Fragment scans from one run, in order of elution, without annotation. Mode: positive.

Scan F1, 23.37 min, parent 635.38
mz <- c(633.4183, 133.0861, 244.2635, 173.0597, 577.1341, 169.0261, 175.0756, 149.0234, 177.1124, 167.0702, 169.1009, 239.1274, 285.1114, 245.2667)
h <- c(100, 100, 97, 97, 81, 52, 46, 35, 27, 26, 26, 22, 22, 20)

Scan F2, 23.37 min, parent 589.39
mz <- c(589.3922, 228.2040, 133.0860, 227.2005, 125.0000, 173.0597, 229.2066, 199.1692, 169.0261, 200.1727, 175.0754, 230.2093, 177.1124, 169.1010)
h <- c(100, 29, 27, 24, 22, 18, 18, 15, 12, 11, 10, 7, 7, 5)

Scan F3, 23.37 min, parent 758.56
mz <- c(227.2004, 173.0596, 758.5606, 740.5526, 175.0753, 184.0731, 167.0703, 169.1010)
h <- c(100, 14, 14, 9, 7, 6, 5, 4)

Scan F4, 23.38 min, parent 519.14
mz <- c(125.0000, 299.0615, 133.0860, 169.0260, 113.0601, 167.0557, 177.1122, 503.2974, 300.0622, 344.9759, 213.0523, 257.0782, 175.0754, 363.1410)
h <- c(100, 80, 74, 73, 33, 25, 22, 22, 20, 20, 20, 16, 14, 14)

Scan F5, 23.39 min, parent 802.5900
mz <- c(227.2005, 173.0598, 802.5880, 175.0757, 784.5789, 652.4996, 608.4732, 564.4472, 167.0704, 239.1061, 169.1012, 696.5258, 520.4212, 195.0807)
h <- c(100, 21, 18, 11, 9, 8, 7, 7, 7, 6, 6, 6, 5, 5)

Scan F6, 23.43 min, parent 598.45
mz <- c(598.4526, 227.2005, 580.4422, 404.3369, 360.3106, 316.2845, 448.3631, 133.0861, 581.4451, 228.2039, 173.0597, 405.3399, 210.2217, 492.3894)
h <- c(100, 91, 42, 38, 36, 24, 19, 18, 17, 15, 13, 13, 12, 11)

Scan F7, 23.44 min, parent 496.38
mz <- c(227.2005, 199.1693, 185.1536, 228.2038, 103.0758, 173.0717, 133.0860, 113.0601, 115.0870)
h <- c(100, 43, 42, 16, 7, 6, 5, 5, 4)

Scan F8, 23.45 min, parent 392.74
mz <- c(149.0233, 227.2003, 150.0265, 167.0338)
h <- c(100, 15, 11, 6)

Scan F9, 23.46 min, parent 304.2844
mz <- c(157.0860, 113.0600, 111.0444, 304.2841, 122.0814, 111.1171, 256.2632, 71.0863, 57.0707, 74.0607, 129.0911, 69.0706, 129.0548, 101.0602)
h <- c(100, 94, 85, 67, 64, 50, 49, 44, 44, 37, 30, 29, 25, 22)

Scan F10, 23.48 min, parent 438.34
mz <- c(227.2004, 133.0860, 228.2038, 177.1121, 199.1692, 113.0601, 171.1381, 124.9999)
h <- c(100, 42, 16, 9, 7, 6, 6, 4)

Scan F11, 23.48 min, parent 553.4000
mz <- c(227.2004, 536.4156, 316.2842, 228.2040, 537.4191, 133.0860, 360.3102, 492.3894, 272.2582, 382.2430, 448.3628, 404.3367, 254.2475, 173.0595)
h <- c(100, 42, 25, 15, 12, 12, 11, 9, 9, 7, 7, 7, 6, 5)

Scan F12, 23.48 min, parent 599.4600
mz <- c(227.2004, 404.3368, 599.4557, 360.3104, 580.4415, 448.3628, 133.0860, 316.2844, 210.2216, 492.3891, 405.3397, 254.2476, 581.4456, 173.0596)
h <- c(100, 78, 67, 54, 52, 38, 30, 30, 28, 27, 22, 22, 21, 20)

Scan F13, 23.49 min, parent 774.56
mz <- c(774.5576, 173.0598, 175.0756, 756.5469, 167.0703, 227.2006, 169.1011, 580.4421, 536.4163, 177.1123, 285.1115, 492.3898, 757.5507, 219.1011)
h <- c(100, 96, 48, 41, 32, 29, 27, 25, 25, 23, 22, 21, 21, 20)

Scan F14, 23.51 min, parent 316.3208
mz <- c(316.3207, 106.0867, 88.0763, 57.0707, 71.0863, 85.1018, 95.0861, 298.3100, 70.0658, 69.0707, 81.0705, 83.0862, 109.1016, 121.1013)
h <- c(100, 43, 18, 14, 11, 8, 6, 5, 5, 5, 4, 4, 4, 3)

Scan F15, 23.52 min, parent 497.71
mz <- c(227.2004, 185.1536, 199.1693, 228.2038, 173.0714, 186.1571, 115.0870, 133.0862)
h <- c(100, 58, 35, 17, 6, 6, 5, 4)

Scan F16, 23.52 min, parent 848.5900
mz <- c(227.2004, 175.0755, 846.6148, 228.2038, 239.1275, 177.1122, 219.1011, 652.4998, 696.5250, 195.0805, 241.1436, 217.0856, 285.1111, 608.4738)
h <- c(100, 18, 16, 15, 11, 10, 9, 9, 9, 9, 9, 8, 8, 8)

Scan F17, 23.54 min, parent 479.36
mz <- c(227.2006, 199.1694, 185.1537, 228.2039, 113.0601, 133.0861, 103.0759, 105.0339)
h <- c(100, 31, 26, 17, 7, 7, 5, 4)

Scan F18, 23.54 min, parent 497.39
mz <- c(227.2005, 185.1536, 199.1693, 228.2038, 103.0758, 173.0715, 186.1570)
h <- c(100, 41, 30, 18, 7, 4, 4)

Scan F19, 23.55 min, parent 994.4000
mz <- c(589.2769, 417.2125, 617.2714, 270.1235, 320.1605, 571.2660, 225.1022, 590.2822, 221.1287, 399.2031, 669.2043, 492.2248, 361.1291, 575.2598)
h <- c(100, 65, 52, 47, 44, 38, 37, 36, 32, 31, 25, 23, 21, 20)

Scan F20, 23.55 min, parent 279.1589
mz <- c(149.0233, 179.0000, 160.9894, 136.9532, 118.9428, 57.0707, 176.9846, 150.0266, 90.9482, 158.9739, 180.0025, 177.0048, 230.8681)
h <- c(100, 98, 53, 46, 44, 17, 10, 9, 8, 7, 6, 4, 4)

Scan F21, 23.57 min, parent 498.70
mz <- c(227.2004, 199.1692, 185.1536, 228.2038, 113.0601, 200.1726, 133.0860, 173.0715, 186.1569)
h <- c(100, 48, 31, 25, 8, 7, 6, 6, 4)

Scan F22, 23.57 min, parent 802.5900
mz <- c(227.2004, 173.0598, 802.5882, 784.5781, 175.0755, 608.4731, 652.4992, 564.4468, 167.0704, 696.5251, 785.5807, 520.4207, 169.1010, 177.1124)
h <- c(100, 20, 20, 11, 10, 8, 8, 7, 7, 6, 6, 6, 5, 5)

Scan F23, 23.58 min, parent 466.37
mz <- c(227.2005, 228.2040, 466.3737, 133.0860, 448.3631, 113.0601)
h <- c(100, 17, 16, 16, 9, 5)

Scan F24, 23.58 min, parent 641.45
mz <- c(227.2005, 624.4679, 173.0598, 448.3630, 133.0860, 625.4709, 492.3894, 228.2041, 404.3364, 580.4418, 536.4161, 360.3105, 470.2959, 210.2215)
h <- c(100, 54, 39, 22, 20, 18, 17, 16, 14, 14, 13, 11, 10, 9)

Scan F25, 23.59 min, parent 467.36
mz <- c(227.2003, 133.0860, 228.2039, 448.3630, 113.0600, 272.2581, 228.2317, 449.3651, 105.0339, 210.2215, 360.3105, 316.2840, 254.2476, 404.3368)
h <- c(100, 26, 20, 18, 9, 8, 8, 6, 6, 6, 6, 5, 5, 4)

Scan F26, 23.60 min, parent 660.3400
mz <- c(227.2004, 173.0597, 228.2038, 174.0632, 247.1116, 175.0757, 265.1220, 337.1426, 217.0858)
h <- c(100, 67, 21, 8, 7, 6, 5, 4, 4)

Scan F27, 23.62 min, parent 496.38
mz <- c(227.2003, 228.2036, 199.1691, 185.1535, 103.0757)
h <- c(100, 16, 13, 5, 5)

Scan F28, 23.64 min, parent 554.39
mz <- c(227.2005, 360.3105, 536.4157, 316.2843, 404.3368, 228.2039, 448.3632, 133.0860, 210.2216, 272.2581, 537.4182, 254.2477, 361.3138, 405.3405)
h <- c(100, 26, 23, 21, 19, 17, 13, 13, 11, 9, 8, 8, 6, 5)

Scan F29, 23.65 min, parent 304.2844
mz <- c(157.0860, 113.0600, 111.0444, 304.2842, 122.0814, 256.2633, 111.1172, 57.0707, 71.0863, 74.0607, 129.0912, 69.0706, 129.0548, 58.0660)
h <- c(100, 91, 85, 78, 72, 56, 51, 49, 44, 40, 31, 29, 25, 23)

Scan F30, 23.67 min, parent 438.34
mz <- c(227.2004, 133.0860, 199.1692, 228.2039, 177.1122, 185.1536, 113.0600, 125.0000)
h <- c(100, 50, 16, 16, 11, 9, 8, 4)

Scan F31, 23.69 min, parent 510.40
mz <- c(227.2004, 510.3999, 228.2039, 492.3893, 133.0860, 113.0600, 316.2841, 272.2582, 493.3929, 228.2316, 404.3371)
h <- c(100, 23, 19, 14, 14, 11, 11, 6, 4, 4, 4)

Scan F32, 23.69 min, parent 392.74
mz <- c(149.0234, 227.2005, 150.0266, 167.0338)
h <- c(100, 14, 11, 6)

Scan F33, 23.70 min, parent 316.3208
mz <- c(316.3207, 106.0867, 88.0763, 57.0707, 71.0863, 85.1018, 95.0860, 298.3097, 70.0659, 81.0705, 69.0706, 83.0861, 109.1015, 97.1017)
h <- c(100, 45, 19, 13, 10, 7, 5, 5, 5, 4, 4, 3, 3, 3)

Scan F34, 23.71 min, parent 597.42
mz <- c(227.2004, 580.4417, 448.3628, 133.0860, 228.2039, 578.1373, 210.2216, 492.3893, 581.4456, 404.3362, 228.2317, 173.0596, 360.3104, 536.4153)
h <- c(100, 51, 21, 18, 17, 16, 16, 16, 16, 14, 14, 14, 12, 10)

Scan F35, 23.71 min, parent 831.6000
mz <- c(227.2006, 173.0599, 175.0757, 239.1280, 195.0807, 177.1124, 241.1423, 285.1113, 279.1363, 179.1068, 217.0855, 197.1174, 219.1005, 715.3186)
h <- c(100, 97, 40, 23, 20, 20, 19, 19, 18, 18, 18, 17, 16, 16)

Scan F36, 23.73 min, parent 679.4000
mz <- c(173.0599, 495.2663, 677.4450, 175.0756, 551.3292, 169.0262, 167.0704, 169.1012, 496.2695, 177.1124, 195.0807, 285.1112, 239.1279, 149.0599)
h <- c(100, 94, 74, 50, 48, 33, 29, 27, 27, 22, 22, 21, 21, 20)

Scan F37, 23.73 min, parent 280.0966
mz <- c(179.0000, 149.0233, 160.9894, 118.9428, 136.9532, 57.0707, 150.0266, 176.9848, 90.9482, 180.0025, 158.9740, 230.8682, 69.0706)
h <- c(100, 95, 51, 48, 46, 16, 10, 8, 8, 7, 6, 4, 4)

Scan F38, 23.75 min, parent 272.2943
mz <- c(57.0707, 71.0863, 272.2943, 85.1018, 62.0608, 95.0860, 69.0707, 90.0555, 81.0705, 83.0861, 109.1016, 58.0659, 97.1017, 244.2635)
h <- c(100, 88, 78, 45, 43, 41, 34, 34, 29, 28, 26, 20, 16, 15)

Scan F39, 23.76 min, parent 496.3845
mz <- c(227.2005, 228.2038, 199.1692)
h <- c(100, 21, 20)

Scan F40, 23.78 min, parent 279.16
mz <- c(179.0001, 149.0233, 160.9895, 118.9428, 136.9532, 176.9846, 158.9740, 150.0267, 180.0027, 177.0049, 230.8683)
h <- c(100, 64, 47, 21, 11, 7, 6, 6, 6, 5, 4)

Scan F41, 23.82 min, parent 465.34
mz <- c(227.2004, 133.0860, 228.2038, 448.3629, 361.0260, 360.0285, 228.2317, 113.0600, 105.0339, 210.2216, 359.0279, 272.2581, 167.0556, 404.3371)
h <- c(100, 17, 16, 16, 12, 12, 9, 9, 6, 6, 6, 5, 5, 5)

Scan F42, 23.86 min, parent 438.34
mz <- c(227.2004, 133.0860, 228.2038, 177.1120, 199.1692, 113.0600, 125.0000)
h <- c(100, 43, 17, 9, 7, 4, 4)

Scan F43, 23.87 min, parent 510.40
mz <- c(227.2005, 510.3999, 492.3895, 404.3369, 360.3107, 210.2216, 228.2319, 316.2844, 228.2041, 133.0861, 113.0601, 493.3929, 254.2477, 405.3407)
h <- c(100, 90, 35, 33, 25, 25, 24, 20, 18, 17, 12, 12, 11, 11)

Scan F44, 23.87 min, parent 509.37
mz <- c(227.2004, 492.3892, 404.3367, 228.2319, 210.2215, 360.3106, 316.2844, 228.2043, 493.3921, 133.0860, 254.2475, 113.0600, 272.2582, 405.3400)
h <- c(100, 46, 38, 30, 30, 29, 20, 16, 14, 13, 12, 10, 9, 8)

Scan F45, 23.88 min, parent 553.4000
mz <- c(227.2004, 536.4152, 228.2319, 228.2040, 210.2214, 404.3371, 492.3890, 537.4191, 448.3633, 133.0860, 360.3106, 534.4000, 254.2475, 316.2843)
h <- c(100, 40, 17, 16, 16, 15, 13, 12, 12, 11, 11, 10, 8, 7)

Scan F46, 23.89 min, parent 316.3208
mz <- c(316.3208, 106.0867, 88.0763, 57.0708, 71.0863, 85.1018, 70.0659, 298.3103, 95.0861, 69.0706, 83.0862, 81.0705, 109.1016, 97.1017)
h <- c(100, 44, 19, 11, 10, 6, 5, 5, 3, 3, 3, 2, 2, 2)

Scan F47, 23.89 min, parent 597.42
mz <- c(227.2005, 580.4418, 133.0861, 228.2042, 173.0598, 536.4161, 578.1376, 448.3631, 360.3108, 404.3370, 581.4443, 175.0755, 492.3895, 210.2217)
h <- c(100, 19, 17, 15, 14, 13, 9, 8, 7, 6, 6, 6, 6, 6)

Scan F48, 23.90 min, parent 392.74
mz <- c(149.0233, 227.2004, 150.0266, 167.0339)
h <- c(100, 18, 11, 6)

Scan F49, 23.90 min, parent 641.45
mz <- c(227.2005, 173.0598, 624.4686, 228.2039, 133.0861, 175.0755, 448.3629, 492.3899, 625.4719, 580.4420, 404.3372, 169.1011, 241.1794)
h <- c(100, 17, 17, 16, 15, 9, 8, 6, 6, 5, 5, 4, 4)

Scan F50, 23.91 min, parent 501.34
mz <- c(124.9999, 169.0259, 133.0859, 501.3392, 113.0600, 213.0522, 177.1120, 105.0339, 199.1691, 200.1725, 257.0779, 227.2003, 228.2039, 231.0624)
h <- c(100, 50, 33, 28, 16, 10, 10, 8, 8, 7, 6, 5, 4, 4)

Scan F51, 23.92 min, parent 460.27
mz <- c(125.0000, 169.0260, 133.0860, 359.0280, 98.9846, 213.0523, 119.0857, 167.0553, 227.2006, 177.1121, 319.1157, 231.0626, 113.0602, 257.0783)
h <- c(100, 43, 34, 32, 8, 8, 7, 6, 6, 6, 5, 5, 5, 5)

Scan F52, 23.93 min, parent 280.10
mz <- c(179.0000, 149.0233, 160.9894, 118.9428, 136.9532, 180.0025, 150.0266, 176.9845, 158.9738)
h <- c(100, 64, 44, 19, 15, 7, 6, 6, 4)

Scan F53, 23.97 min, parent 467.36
mz <- c(227.2004, 228.2319, 448.3625, 133.0860, 316.2844, 210.2214, 228.2041, 360.3104, 272.2580, 113.0600, 449.3665, 254.2476, 105.0338, 199.1691)
h <- c(100, 28, 28, 27, 21, 19, 17, 15, 13, 11, 9, 7, 6, 6)

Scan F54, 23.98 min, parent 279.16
mz <- c(179.0001, 149.0233, 160.9895, 136.9532, 118.9428, 176.9848, 150.0266, 180.0025, 177.0050, 158.9739, 90.9482, 219.0478)
h <- c(100, 69, 45, 16, 16, 8, 7, 6, 5, 4, 4, 4)

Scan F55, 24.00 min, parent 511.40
mz <- c(227.2004, 492.3890, 228.2319, 210.2215, 511.4032, 228.2041, 360.3103, 493.3928, 133.0860, 404.3370, 254.2477, 113.0600, 338.2168, 229.2353)
h <- c(100, 51, 36, 33, 32, 21, 20, 19, 16, 14, 13, 11, 8, 7)

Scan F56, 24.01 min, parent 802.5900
mz <- c(227.2005, 802.5886, 173.0598, 784.5771, 608.4733, 175.0755, 564.4474, 652.4994, 696.5254)
h <- c(100, 15, 12, 7, 6, 6, 5, 5, 4)

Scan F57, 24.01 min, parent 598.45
mz <- c(227.2004, 173.0597, 598.4523, 228.2039, 133.0860, 580.4417, 578.4258, 448.3635, 404.3372, 581.4461, 536.4164, 175.0755, 313.2734, 360.3109)
h <- c(100, 26, 22, 17, 16, 12, 6, 5, 5, 5, 4, 4, 4, 4)

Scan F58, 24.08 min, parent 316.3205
mz <- c(316.3206, 106.0866, 88.0763, 57.0707, 71.0863, 85.1017, 298.3099, 70.0659, 95.0861, 81.0705, 69.0706, 109.1015, 83.0863, 97.1017)
h <- c(100, 46, 21, 12, 11, 7, 5, 5, 5, 4, 3, 3, 3, 2)

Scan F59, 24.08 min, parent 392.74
mz <- c(149.0233, 227.2003, 150.0266, 167.0338)
h <- c(100, 18, 11, 6)

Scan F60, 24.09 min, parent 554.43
mz <- c(227.2004, 554.4261, 228.2038, 133.0860, 536.4149, 241.1796, 225.1849, 492.3899, 534.4003, 173.0591, 210.2217)
h <- c(100, 18, 17, 11, 8, 7, 6, 5, 5, 4, 4)

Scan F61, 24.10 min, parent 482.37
mz <- c(227.2005, 228.2038, 133.0860, 199.1693, 177.1121)
h <- c(100, 30, 19, 7, 4)

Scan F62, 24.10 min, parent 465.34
mz <- c(448.3630, 227.2004, 228.2320, 210.2215, 360.3104, 449.3663, 316.2842, 254.2477, 133.0860, 228.2046, 294.1909, 229.2357, 272.2581, 393.0851)
h <- c(100, 92, 73, 49, 36, 27, 18, 17, 15, 14, 13, 10, 10, 7)

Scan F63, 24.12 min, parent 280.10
mz <- c(179.0000, 149.0232, 160.9893, 136.9531, 118.9427, 150.0265, 176.9845, 180.0024, 158.9736, 90.9482)
h <- c(100, 79, 53, 18, 18, 8, 7, 7, 5, 4)

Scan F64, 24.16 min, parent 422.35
mz <- c(227.2004, 89.0603, 422.3472, 133.0860, 228.2319, 404.3366, 149.0233, 316.2842, 228.2042, 210.2216, 105.0339, 127.1118, 173.0597, 405.3399)
h <- c(100, 83, 53, 32, 28, 27, 24, 16, 16, 14, 14, 9, 9, 8)

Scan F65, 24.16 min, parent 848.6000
mz <- c(227.2004, 846.6137, 228.2038, 175.0756, 608.4730, 652.4994, 828.6021, 696.5262, 177.1126, 740.5505, 239.1277, 195.0806, 219.1009, 179.1062)
h <- c(100, 16, 15, 14, 10, 10, 9, 9, 7, 7, 7, 7, 6, 6)

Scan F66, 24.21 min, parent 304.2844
mz <- c(157.0860, 113.0600, 111.0444, 304.2842, 122.0814, 256.2632, 111.1172, 71.0863, 57.0707, 74.0608, 69.0706, 129.0912, 129.0547, 58.0660)
h <- c(100, 90, 85, 81, 75, 61, 52, 48, 46, 39, 30, 30, 26, 24)

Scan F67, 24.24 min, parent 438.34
mz <- c(227.2005, 133.0860, 228.2039, 177.1121, 199.1692, 113.0600, 125.0001)
h <- c(100, 45, 18, 9, 9, 6, 4)

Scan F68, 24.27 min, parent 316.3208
mz <- c(316.3207, 106.0867, 88.0763, 57.0707, 71.0863, 85.1018, 70.0659, 298.3101, 95.0860, 81.0705, 69.0707, 83.0861, 109.1016, 225.0427)
h <- c(100, 41, 18, 11, 9, 7, 5, 5, 3, 3, 2, 2, 2, 2)

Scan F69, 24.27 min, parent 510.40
mz <- c(227.2004, 510.4000, 228.2039, 133.0860, 113.0600, 492.3884, 490.3734, 448.3624, 210.2216, 228.2316, 252.2319)
h <- c(100, 18, 18, 15, 9, 8, 8, 5, 5, 5, 4)

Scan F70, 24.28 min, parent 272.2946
mz <- c(272.2943, 57.0707, 71.0863, 62.0608, 85.1018, 95.0861, 90.0555, 69.0706, 81.0705, 58.0659, 109.1015, 83.0861, 97.1016, 107.0859)
h <- c(100, 97, 90, 56, 54, 39, 38, 31, 30, 28, 27, 25, 18, 16)

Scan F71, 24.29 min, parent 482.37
mz <- c(227.2004, 228.2038, 133.0860, 199.1693, 229.2058)
h <- c(100, 51, 20, 13, 6)

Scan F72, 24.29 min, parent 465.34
mz <- c(227.2004, 404.3366, 448.3626, 228.2318, 210.2216, 133.0860, 228.2040, 446.3471, 272.2581, 405.3400, 449.3664, 254.2478, 360.0284, 361.0255)
h <- c(100, 36, 32, 23, 22, 17, 15, 14, 10, 9, 9, 8, 8, 8)

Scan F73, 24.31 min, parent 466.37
mz <- c(227.2004, 466.3734, 133.0860, 404.3368, 228.2039, 448.3631, 228.2318, 210.2215, 272.2581, 446.3472, 449.3669, 405.3411, 113.0600)
h <- c(100, 44, 21, 19, 18, 17, 11, 11, 6, 6, 5, 5, 4)

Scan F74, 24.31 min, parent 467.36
mz <- c(227.2005, 404.3365, 448.3627, 133.0860, 210.2216, 228.2319, 228.2041, 405.3403, 449.3667, 113.0600, 272.2581, 254.2477, 360.3111, 199.1696)
h <- c(100, 32, 30, 29, 27, 24, 20, 10, 9, 9, 9, 9, 8, 5)

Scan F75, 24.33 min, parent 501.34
mz <- c(125.0000, 501.3393, 169.0260, 133.0860, 113.0601, 199.1693, 200.1727, 228.2036, 227.2001, 213.0522, 177.1120, 229.2055, 105.0339, 257.0784)
h <- c(100, 76, 51, 37, 14, 14, 11, 11, 10, 10, 10, 8, 8, 6)

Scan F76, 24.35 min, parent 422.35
mz <- c(422.3472, 404.3366, 227.2004, 228.2319, 89.0603, 210.2215, 133.0860, 405.3399, 149.0233, 228.2044, 254.2477, 229.2353, 250.1648, 127.1119)
h <- c(100, 74, 67, 58, 53, 33, 21, 20, 13, 11, 10, 9, 9, 6)

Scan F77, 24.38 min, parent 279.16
mz <- c(179.0000, 149.0233, 160.9894, 118.9428, 136.9532, 176.9848, 150.0266, 180.0025, 177.0049, 230.8681, 158.9740)
h <- c(100, 79, 41, 15, 15, 8, 8, 6, 5, 4, 4)

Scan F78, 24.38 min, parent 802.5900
mz <- c(227.2004, 802.5882, 173.0597, 784.5781, 608.4736, 652.4995, 564.4471, 175.0755, 696.5256, 785.5823, 520.4213, 740.5516, 502.4104)
h <- c(100, 18, 11, 10, 8, 7, 7, 6, 5, 5, 5, 4, 4)

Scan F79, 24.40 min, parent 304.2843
mz <- c(304.2843, 157.0859, 122.0814, 111.0444, 256.2633, 113.0600, 71.0863, 57.0707, 74.0607, 111.1172, 129.0912, 58.0660, 56.0503, 85.1017)
h <- c(100, 94, 88, 76, 75, 71, 56, 54, 53, 38, 28, 28, 27, 26)

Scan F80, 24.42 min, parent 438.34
mz <- c(227.2004, 133.0860, 228.2038, 177.1120, 199.1693, 125.0000, 113.0601)
h <- c(100, 45, 18, 11, 6, 5, 4)

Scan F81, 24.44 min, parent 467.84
mz <- c(227.2004, 133.0860, 228.2039, 448.3625, 228.2316, 210.2215, 113.0600, 404.3369, 171.1379, 105.0339, 199.1693, 177.1120, 449.3661, 103.0757)
h <- c(100, 34, 25, 14, 10, 10, 9, 7, 7, 6, 5, 5, 5, 5)

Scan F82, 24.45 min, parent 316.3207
mz <- c(316.3207, 106.0867, 88.0763, 57.0707, 71.0863, 85.1018, 70.0659, 298.3100, 81.0703, 95.0862, 69.0706)
h <- c(100, 42, 18, 11, 10, 6, 5, 4, 2, 2, 2)

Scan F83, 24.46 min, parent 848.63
mz <- c(227.2006, 846.6149, 228.2039, 652.4996, 175.0757, 608.4739, 696.5259, 828.6042, 740.5514, 564.4474, 653.5028, 829.6077, 697.5283, 848.6211)
h <- c(100, 22, 16, 15, 13, 13, 12, 10, 8, 8, 8, 7, 7, 7)

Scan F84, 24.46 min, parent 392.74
mz <- c(149.0233, 227.2004, 150.0266, 167.0338)
h <- c(100, 19, 11, 6)

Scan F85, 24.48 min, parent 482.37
mz <- c(227.2005, 228.2039, 133.0860, 199.1692, 229.2057, 177.1123)
h <- c(100, 37, 21, 7, 4, 4)

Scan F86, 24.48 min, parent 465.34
mz <- c(227.2004, 133.0860, 228.2040, 446.3472, 448.3619, 252.2320, 228.2317, 447.3496, 210.2214, 404.3366, 117.0913)
h <- c(100, 17, 16, 15, 10, 7, 7, 5, 5, 4, 4)

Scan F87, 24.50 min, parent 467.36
mz <- c(227.2003, 133.0859, 228.2038, 448.3619, 228.2316, 113.0600, 210.2216, 447.3506, 404.3365, 105.0339, 199.1694, 103.0758, 177.1123, 449.3658)
h <- c(100, 26, 20, 13, 9, 8, 8, 6, 6, 5, 5, 5, 4, 4)

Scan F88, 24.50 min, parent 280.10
mz <- c(179.0000, 149.0233, 160.9894, 118.9428, 136.9532, 176.9847, 150.0266, 180.0024, 158.9739, 135.0805)
h <- c(100, 85, 51, 19, 18, 9, 9, 7, 6, 5)

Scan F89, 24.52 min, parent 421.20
mz <- c(227.2004, 149.0233, 89.0603, 360.3103, 404.3367, 133.0860, 173.0596, 228.2319, 210.2216, 239.1428, 228.2040, 211.1480, 105.0339, 127.1120)
h <- c(100, 81, 61, 34, 33, 28, 26, 23, 21, 18, 16, 16, 15, 14)

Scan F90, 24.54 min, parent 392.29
mz <- c(149.0233, 227.2003, 150.0266, 167.0338)
h <- c(100, 16, 10, 6)

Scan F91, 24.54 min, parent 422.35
mz <- c(227.2004, 89.0603, 422.3470, 133.0860, 173.0595, 149.0232, 360.3106, 404.3367, 228.2321, 105.0339, 239.1431, 211.1479, 228.2041, 210.2217)
h <- c(100, 75, 55, 31, 25, 25, 24, 22, 18, 18, 17, 17, 17, 15)

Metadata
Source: Theonella swinhoei
Acquired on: Q Exactive
Preparation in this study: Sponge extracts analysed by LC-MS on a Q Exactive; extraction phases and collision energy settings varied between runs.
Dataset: Theonella swinhoei (white chemotype)
Repository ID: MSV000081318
